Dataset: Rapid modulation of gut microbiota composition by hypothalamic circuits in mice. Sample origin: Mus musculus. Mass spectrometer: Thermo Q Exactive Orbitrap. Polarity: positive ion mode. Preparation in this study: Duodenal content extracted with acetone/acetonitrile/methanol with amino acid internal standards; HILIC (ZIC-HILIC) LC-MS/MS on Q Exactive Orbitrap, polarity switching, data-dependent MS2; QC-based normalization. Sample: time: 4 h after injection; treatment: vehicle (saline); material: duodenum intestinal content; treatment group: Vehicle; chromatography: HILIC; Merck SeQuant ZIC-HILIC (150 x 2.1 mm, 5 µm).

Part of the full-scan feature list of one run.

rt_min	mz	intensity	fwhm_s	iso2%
28.08	130.1590	7.4e5	42	-
28.08	114.0618	5.5e4	23	-
28.08	110.0600	4.5e4	42	-
28.13	74.0964	1.1e6	13	-
28.13	137.0458	7.1e5	48	-
28.13	84.0574	6.5e5	26	-
28.13	108.0681	6.4e5	26	-
28.13	88.0757	5.2e5	58	-
28.13	62.0603	3.7e5	48	-
28.13	74.0601	2.9e5	45	-
28.13	66.0340	2.4e5	45	-
28.13	232.9115	1.2e5	173	-
28.13	82.0527	7.8e4	26	-
28.13	141.9581	7.1e4	65	-
28.13	211.9518	5.3e4	116	-
28.13	210.1124	3.7e4	151	-
28.13	134.0447	3.3e4	270	-
28.24	114.0625	7.0e4	45	-
28.35	104.0705	4.2e5	55	-
28.35	79.9898	3.9e5	42	-
28.35	82.0526	9.3e4	13	-
28.35	96.0574	7.2e4	119	-
28.35	83.0703	5.0e4	23	-
28.35	114.0721	4.5e4	23	-
28.35	131.5335	3.7e4	93	-
28.40	116.0706	1.2e6	84	-
28.40	74.0965	9.5e5	32	-
28.40	137.0458	7.2e5	32	-
28.40	94.0525	5.4e5	100	-
28.40	66.0340	2.2e5	45	-
28.40	84.0442	7.5e4	26	-
28.40	81.0642	6.3e4	119	-
28.40	191.9621	4.3e4	247	-
28.46	146.9803	8.2e5	607	-
28.46	213.9827	3.6e5	196	-
28.46	172.9563	2.9e5	193	-
28.46	110.0200	2.9e5	141	-
28.46	83.0395	2.6e5	19	-
28.46	138.9953	8.9e4	276	-
28.46	103.9552	6.6e4	504	-
